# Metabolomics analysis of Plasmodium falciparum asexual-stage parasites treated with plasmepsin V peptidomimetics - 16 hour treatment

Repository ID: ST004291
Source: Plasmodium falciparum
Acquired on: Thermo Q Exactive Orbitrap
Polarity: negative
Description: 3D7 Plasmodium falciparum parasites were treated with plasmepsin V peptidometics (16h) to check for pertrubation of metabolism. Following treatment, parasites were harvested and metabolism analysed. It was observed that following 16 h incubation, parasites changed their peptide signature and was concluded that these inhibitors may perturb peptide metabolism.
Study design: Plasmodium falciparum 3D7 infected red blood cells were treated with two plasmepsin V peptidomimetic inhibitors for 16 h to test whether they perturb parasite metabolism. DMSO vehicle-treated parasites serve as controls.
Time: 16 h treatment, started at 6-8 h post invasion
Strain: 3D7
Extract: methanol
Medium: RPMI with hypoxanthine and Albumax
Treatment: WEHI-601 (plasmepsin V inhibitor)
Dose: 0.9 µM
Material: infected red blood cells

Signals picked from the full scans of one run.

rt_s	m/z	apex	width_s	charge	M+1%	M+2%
934	402.815	9.8e4	13	-	-	-
934	737.645	9.3e4	5	-	-	-
934	339.819	8.4e4	6	-	-	-
935	117.963	3.0e5	93	-	-	-
935	812.557	1.4e5	46	-	-	-
935	516.682	1.1e5	29	-	-	-
935	184.986	9.6e4	8	-	-	-
935	643.644	7.7e4	5	-	-	-
935	277.924	7.2e4	5	-	-	-
935	695.621	5.5e4	15	-	-	-
936	379.860	2.4e5	13	-	-	-
936	212.044	1.8e5	14	-	-	-
936	134.970	1.4e5	62	-	-	-
936	782.543	1.2e5	12	1	65	-
936	557.708	9.3e4	4	-	-	-
936	914.511	9.0e4	4	-	-	-
936	541.815	5.5e4	5	-	-	-
937	247.034	2.7e5	11	-	-	-
937	337.821	2.4e5	49	-	-	-
937	675.645	1.3e5	25	-	-	-
937	752.555	9.2e4	16	-	-	-
937	177.968	9.0e4	15	-	-	-
937	160.968	8.8e4	17	-	-	-
937	325.114	8.7e4	5	-	-	-
937	302.858	7.2e4	18	-	-	-
937	335.870	6.4e4	10	-	-	-
937	312.001	6.2e4	9	-	-	-
938	98.949	3.2e5	52	-	-	-
938	116.951	2.1e5	16	-	-	-
938	197.958	2.0e5	14	-	-	-
938	774.602	1.6e5	33	-	-	-
938	241.948	1.6e5	15	-	-	-
938	141.991	1.3e5	15	-	-	-
938	160.960	1.3e5	13	-	-	-
938	578.683	8.5e4	8	-	-	-
938	790.511	6.8e4	22	-	-	-
938	98.946	5.5e4	51	-	-	-
939	441.860	1.2e5	12	-	-	-
939	838.600	1.1e5	36	-	-	-
939	160.922	1.0e5	9	-	-	-
939	330.204	9.9e4	13	-	-	-
939	179.929	8.0e4	7	-	-	-
939	481.814	8.0e4	5	-	-	-
939	579.773	7.5e4	9	-	-	-
939	626.664	7.0e4	8	-	-	-
939	593.665	6.5e4	10	-	-	-
940	279.904	2.7e5	11	-	-	-
940	714.598	1.6e5	49	-	-	-
940	160.964	1.6e5	62	-	-	-
940	236.886	1.6e5	43	-	-	-
940	479.816	1.5e5	13	-	-	-
940	394.782	1.0e5	33	-	-	-
940	415.836	6.0e4	13	-	-	-
941	229.012	2.9e5	18	-	-	-
941	116.953	2.0e5	13	-	-	-
941	116.968	2.0e5	12	-	-	-
941	341.904	1.4e5	13	-	-	-
941	506.730	1.1e5	9	-	-	-
941	874.558	1.0e5	32	1	31	-
941	586.708	1.0e5	8	-	-	-
941	116.979	7.9e4	9	-	-	-
941	417.816	7.8e4	11	-	-	-
941	158.912	6.4e4	12	-	-	-
941	594.664	5.9e4	10	-	-	-
941	740.640	5.9e4	10	-	-	-
941	707.643	5.7e4	17	-	-	-
941	193.123	5.5e4	7	-	-	-
942	276.854	1.4e5	66	-	-	-
942	483.185	1.2e5	13	-	-	-
942	814.556	1.2e5	29	-	-	-
942	486.752	1.0e5	14	-	-	-
942	640.684	1.0e5	37	-	-	-
942	434.737	8.5e4	8	-	-	-
942	825.579	7.5e4	7	-	-	-
942	222.885	6.4e4	32	-	-	-
942	281.902	6.1e4	5	-	-	-
942	755.625	5.4e4	9	-	-	-
943	116.976	1.9e5	15	-	-	-
943	105.039	1.1e5	15	-	-	-
943	236.907	1.0e5	15	-	-	-
943	475.731	9.3e4	9	-	-	-
943	439.776	7.9e4	9	-	-	-
943	756.624	6.4e4	7	-	-	-
943	706.644	5.9e4	7	-	-	-
944	174.924	1.6e5	51	-	-	-
944	850.516	9.3e4	6	-	-	-
944	269.088	8.1e4	15	-	-	-
944	210.882	6.1e4	17	-	-	-
944	284.268	6.0e4	17	-	-	-
945	798.645	1.4e5	35	-	-	-
945	524.709	1.1e5	13	-	-	-
945	478.727	8.5e4	6	-	-	-
945	713.601	8.5e4	13	-	-	-
945	644.643	6.6e4	12	-	-	-
947	141.974	1.2e5	12	-	-	-
947	119.002	5.9e4	8	-	-	-
947	539.730	5.9e4	8	-	-	-
947	154.894	5.7e4	10	-	-	-
947	643.651	8.0e4	6	-	-	-
947	724.623	6.0e4	5	-	-	-
949	748.581	1.2e5	9	-	-	-
950	116.972	1.4e5	5	-	-	-
950	160.971	9.2e4	3	-	-	-
950	523.720	6.3e4	6	-	-	-
950	886.495	6.1e4	8	-	-	-
950	772.622	6.0e4	6	-	-	-
951	510.704	3.4e5	10	-	-	-
951	572.708	2.3e5	10	-	-	-
951	610.664	1.8e5	10	1	30	-
951	672.663	1.7e5	10	1	30	-
951	710.622	1.4e5	9	1	21	-
951	550.661	1.3e5	44	-	-	-
951	648.624	1.2e5	10	-	-	-
951	788.533	8.0e4	3	-	-	-
951	686.581	6.3e4	8	-	-	-
952	548.661	2.0e5	11	-	-	-
952	468.715	1.1e5	8	-	-	-
952	784.558	9.1e4	8	-	-	-
952	392.970	6.6e4	7	-	-	-
952	592.679	6.4e4	4	-	-	-
953	466.716	2.5e5	29	-	-	-
953	434.795	2.2e5	19	-	-	-
953	684.601	1.2e5	13	-	-	-
953	741.503	8.4e4	6	-	-	-
953	366.760	7.3e4	18	-	-	-
953	318.061	5.8e4	16	-	-	-
954	330.802	3.1e5	21	-	-	-
954	384.771	1.5e5	20	-	-	-
954	646.641	1.2e5	19	1	23	-
954	504.691	1.1e5	18	-	-	-
954	713.476	1.0e5	18	-	-	-
954	317.147	8.6e4	15	-	-	-
954	428.761	7.9e4	7	-	-	-
954	922.474	7.4e4	7	-	-	-
955	546.680	2.5e5	20	-	-	-
955	584.637	2.1e5	23	-	-	-
955	158.026	2.1e5	14	-	-	-
955	334.838	1.8e5	17	-	-	-
955	448.726	1.7e5	13	-	-	-
955	160.973	9.3e4	10	-	-	-
955	376.792	5.9e4	7	-	-	-
955	715.474	5.8e4	11	-	-	-
956	236.881	2.6e5	21	-	-	-
956	208.903	1.1e5	14	-	-	-
956	746.599	1.0e5	10	-	-	-
956	858.500	9.6e4	13	-	-	-
956	532.686	9.0e4	10	-	-	-
956	155.066	8.8e4	4	-	-	-
956	686.600	8.7e4	7	-	-	-
956	310.794	8.1e4	22	-	-	-
956	782.574	7.4e4	9	-	-	-
956	786.552	6.6e4	4	-	-	-
956	370.771	6.1e4	7	-	-	-
956	194.888	5.9e4	7	-	-	-
956	402.737	5.6e4	14	-	-	-
957	482.703	3.6e5	12	-	-	-
957	474.753	2.2e5	17	-	-	-
957	620.617	2.2e5	13	1	27	51
957	656.593	2.2e5	11	1	24	54
957	412.747	2.2e5	26	-	-	-
957	213.908	2.0e5	11	-	-	-
957	502.692	1.8e5	20	-	-	-
957	355.014	1.8e5	16	-	-	-
957	290.803	1.7e5	13	-	-	-
957	484.703	1.5e5	9	-	-	-
957	366.780	1.5e5	13	-	-	-
957	98.974	1.5e5	14	-	-	-
957	408.790	1.3e5	7	-	-	-
957	174.918	1.2e5	14	-	-	-
957	332.878	1.2e5	8	-	-	-
957	512.708	1.1e5	11	-	-	-
957	256.864	9.8e4	11	-	-	-
957	276.834	9.5e4	10	-	-	-
957	387.118	9.3e4	5	-	-	-
957	966.416	9.3e4	10	-	-	-
957	856.509	9.3e4	13	-	-	-
957	237.091	9.0e4	8	-	-	-
957	346.770	8.9e4	13	-	-	-
957	157.942	8.8e4	10	-	-	-
957	608.684	8.1e4	8	-	-	-
957	463.726	7.3e4	6	-	-	-
957	549.306	6.9e4	9	-	-	-
957	468.812	6.1e4	7	-	-	-
957	394.955	5.8e4	11	-	-	-
958	508.726	3.4e5	16	-	-	-
958	542.724	3.3e5	10	-	-	-
958	136.924	3.2e5	14	-	-	-
958	716.614	2.1e5	8	-	-	-
958	544.702	1.8e5	13	-	-	-
958	410.771	1.7e5	11	-	-	-
958	154.934	1.6e5	14	-	-	-
958	388.781	1.6e5	9	-	-	-
958	506.744	1.4e5	8	-	-	-
958	290.849	1.3e5	14	-	-	-
958	564.790	1.3e5	7	-	-	-
958	638.609	1.0e5	9	-	-	-
958	720.575	9.9e4	14	-	-	-
958	820.532	9.8e4	19	-	-	-
958	968.410	9.6e4	6	-	-	-
958	822.525	9.2e4	11	-	-	-
958	718.612	9.1e4	6	-	-	-
958	648.641	9.0e4	4	-	-	-
958	350.824	7.9e4	6	-	-	-
958	600.657	7.4e4	5	-	-	-
958	552.662	7.3e4	6	-	-	-
958	276.988	5.5e4	10	-	-	-
959	234.899	3.5e5	10	-	-	-
959	428.856	3.1e5	7	-	-	-
959	618.637	3.0e5	10	-	-	-
959	582.659	2.4e5	12	-	-	-
959	370.834	2.0e5	10	-	-	-
959	678.658	2.0e5	7	-	-	-
959	538.669	1.9e5	12	-	-	-
959	754.571	1.8e5	8	-	-	-
959	830.482	1.3e5	10	-	-	-
959	602.745	1.2e5	10	-	-	-
959	756.563	1.1e5	9	-	-	-
959	599.658	1.0e5	5	-	-	-
959	928.457	8.2e4	10	-	-	-
959	470.771	7.9e4	10	-	-	-
959	206.947	7.7e4	10	-	-	-
959	776.636	6.2e4	7	-	-	-
959	520.659	5.9e4	10	-	-	-
959	420.748	5.8e4	12	-	-	-
960	116.944	1.6e5	8	-	-	-
960	640.702	1.5e5	10	-	-	-
960	794.515	1.1e5	10	-	-	-
960	160.923	1.0e5	8	-	-	-
960	792.527	9.7e4	9	-	-	-
960	832.479	9.7e4	10	-	-	-
960	261.138	9.3e4	10	-	-	-
960	930.446	9.3e4	9	-	-	-
960	120.067	8.5e4	6	-	-	-
960	551.666	8.1e4	9	-	-	-
960	619.632	7.4e4	7	-	-	-
960	170.947	6.4e4	6	-	-	-
961	178.916	3.0e5	15	-	-	-
961	96.963	1.3e5	14	-	-	-
961	272.854	1.1e5	10	-	-	-
961	932.434	8.0e4	9	-	-	-
961	174.947	8.0e4	9	-	-	-
961	145.062	7.6e4	5	-	-	-
961	356.999	7.0e4	9	-	-	-
961	896.460	6.7e4	6	-	-	-
961	540.668	6.6e4	11	-	-	-
961	426.737	6.5e4	10	-	-	-
961	639.604	6.1e4	8	1	51	-
961	386.769	6.0e4	12	-	-	-
961	707.571	5.8e4	9	-	-	-
962	333.059	2.4e5	11	-	-	-
962	219.062	9.4e4	13	-	-	-
962	706.578	6.1e4	10	-	-	-
963	160.960	1.0e5	10	-	-	-
963	273.841	8.4e4	16	-	-	-
963	96.978	6.5e4	11	-	-	-
963	325.185	5.9e4	13	-	-	-
963	860.484	5.7e4	5	-	-	-
964	586.638	1.1e5	21	-	-	-
964	169.098	5.6e4	29	-	-	-
965	489.305	1.5e5	19	-	-	-
965	116.951	1.4e5	36	-	-	-
965	160.935	1.0e5	12	-	-	-
965	722.565	6.9e4	11	-	-	-
965	113.024	6.0e4	15	-	-	-
966	483.009	1.2e5	11	-	-	-
966	960.439	5.8e4	11	-	-	-
967	116.951	1.5e5	11	-	-	-
967	98.949	1.3e5	30	-	-	-
967	784.558	9.1e4	15	-	-	-
967	136.999	8.8e4	11	-	-	-
967	160.976	6.6e4	5	-	-	-
967	217.919	6.5e4	6	-	-	-
967	155.919	5.6e4	10	-	-	-
968	182.970	1.5e5	13	-	-	-
968	337.821	7.9e4	25	-	-	-
968	884.512	6.0e4	14	-	-	-
968	578.676	5.7e4	14	-	-	-
968	294.180	5.6e4	5	-	-	-
968	510.704	2.3e5	27	-	-	-
969	101.024	2.9e5	13	-	-	-
969	392.784	7.3e4	32	-	-	-
970	94.981	3.6e5	52	-	-	-
970	116.968	1.3e5	21	-	-	-
970	116.942	7.4e4	10	-	-	-
970	492.726	6.8e4	4	-	-	-
970	541.707	6.0e4	11	-	-	-
971	289.033	2.3e5	17	1	9	-
971	648.620	1.4e5	47	-	-	-
971	786.550	8.3e4	16	-	-	-
971	437.777	7.7e4	11	-	-	-
971	579.669	6.2e4	8	-	-	-
971	922.471	5.6e4	11	-	-	-
972	672.664	1.6e5	35	-	-	-
972	674.654	1.2e5	7	-	-	-
972	748.581	1.2e5	44	-	-	-
973	160.972	1.2e5	7	-	-	-
973	160.931	8.5e4	8	-	-	-
974	476.727	1.1e5	49	-	-	-
974	116.977	8.5e4	7	-	-	-
974	160.977	6.8e4	6	-	-	-
974	232.130	5.7e4	11	-	-	-
975	432.738	9.8e4	44	-	-	-
975	256.870	7.7e4	23	-	-	-
975	160.925	7.0e4	8	-	-	-
976	116.971	1.2e5	13	-	-	-
976	514.682	1.1e5	47	-	-	-
976	260.125	9.3e4	15	-	-	-
976	675.650	5.8e4	8	-	-	-
976	523.719	5.8e4	11	-	-	-
977	610.664	1.4e5	46	1	48	-
977	542.699	5.7e4	14	-	-	-
978	543.696	6.4e4	5	-	-	-
978	505.735	5.8e4	6	-	-	-
978	848.540	5.6e4	17	-	-	-
979	674.647	1.7e5	39	-	-	-
979	650.615	7.9e4	14	-	-	-
979	160.960	7.4e4	11	-	-	-
979	686.582	7.3e4	16	-	-	-
979	576.685	7.1e4	46	-	-	-
979	714.601	6.9e4	13	-	-	-
979	573.699	6.7e4	8	-	-	-
979	772.622	6.1e4	28	-	-	-
979	623.677	5.5e4	10	-	-	-
980	160.936	8.0e4	29	-	-	-
980	642.659	6.5e4	16	-	-	-
980	592.678	5.8e4	8	-	-	-
981	269.088	1.4e5	15	-	-	-
981	319.044	1.0e5	28	-	-	-
981	598.731	9.5e4	47	-	-	-
981	133.002	7.3e4	17	-	-	-
981	160.968	6.1e4	13	-	-	-
981	698.689	5.6e4	23	-	-	-
983	710.621	1.2e5	48	-	-	-
983	736.646	9.7e4	39	-	-	-
983	750.573	7.8e4	40	-	-	-
983	537.731	5.6e4	12	-	-	-
984	94.981	3.1e5	55	-	-	-
984	474.726	2.0e5	53	-	-	-
984	512.683	1.9e5	45	-	-	-
984	538.728	1.5e5	50	-	-	-
984	612.645	1.2e5	38	-	-	-
984	638.686	1.2e5	48	-	-	-
984	116.976	8.4e4	13	-	-	-
984	693.631	7.0e4	13	-	-	-
984	160.976	5.9e4	10	-	-	-
984	625.668	5.6e4	11	-	-	-
985	524.714	7.6e4	13	-	-	-
985	774.608	7.5e4	31	-	-	-
985	505.735	6.0e4	7	-	-	-
985	556.710	5.5e4	6	-	-	-
986	636.688	1.9e5	46	-	-	-
986	133.023	1.2e5	17	-	-	-
986	593.674	6.1e4	28	-	-	-
986	850.525	5.6e4	27	-	-	-
986	838.601	5.5e4	20	-	-	-
987	133.025	1.5e5	15	-	-	-
987	712.607	1.3e5	37	-	-	-
987	133.034	1.2e5	13	-	-	-
987	812.565	7.5e4	11	-	-	-
987	555.713	6.1e4	24	-	-	-
988	574.688	1.6e5	40	1	36	-
988	116.952	7.9e4	23	-	-	-
988	655.670	5.7e4	10	-	-	-
989	203.067	2.4e5	15	1	8	-
989	614.641	8.6e4	30	-	-	-
989	738.643	6.6e4	36	-	-	-
990	170.970	1.7e5	15	-	-	-
991	624.672	6.4e4	25	-	-	-
991	114.936	6.0e4	58	-	-	-
992	640.961	5.5e4	15	-	-	-
996	603.004	2.3e5	15	1	21	13
996	289.116	8.7e4	12	-	-	-
997	282.021	1.6e5	14	-	-	-
997	676.644	9.3e4	42	-	-	-
997	836.603	6.2e4	34	-	-	-
998	261.028	1.4e5	17	-	-	-
1000	116.975	1.4e5	8	-	-	-
1000	160.974	1.0e5	4	-	-	-
1000	202.120	7.2e4	20	-	-	-
1005	349.054	5.8e4	27	-	-	-
1006	743.072	7.7e4	13	1	34	-
1008	189.052	1.3e5	14	-	-	-
1009	742.070	2.7e5	17	-	-	-
1011	116.975	6.2e4	9	-	-	-
1013	296.978	6.5e4	15	-	-	-
1016	176.936	7.4e4	18	-	-	-
1018	316.969	8.9e4	16	-	-	-
1019	161.046	8.7e4	20	-	-	-
1019	425.081	6.0e4	14	-	-	-
1020	279.013	1.2e5	16	1	6	-
1020	354.925	6.7e4	16	-	-	-
1021	359.120	8.3e4	12	1	17	-
1021	454.880	6.7e4	14	-	-	-
1029	358.800	8.0e4	71	-	-	-
1029	420.800	6.2e4	67	-	-	-
1031	320.845	8.8e4	73	-	-	-
1033	212.992	7.3e4	13	-	-	-
1034	132.030	3.3e5	15	1	5	-
1034	276.854	9.6e4	79	-	-	-
1038	278.968	5.6e4	16	-	-	-
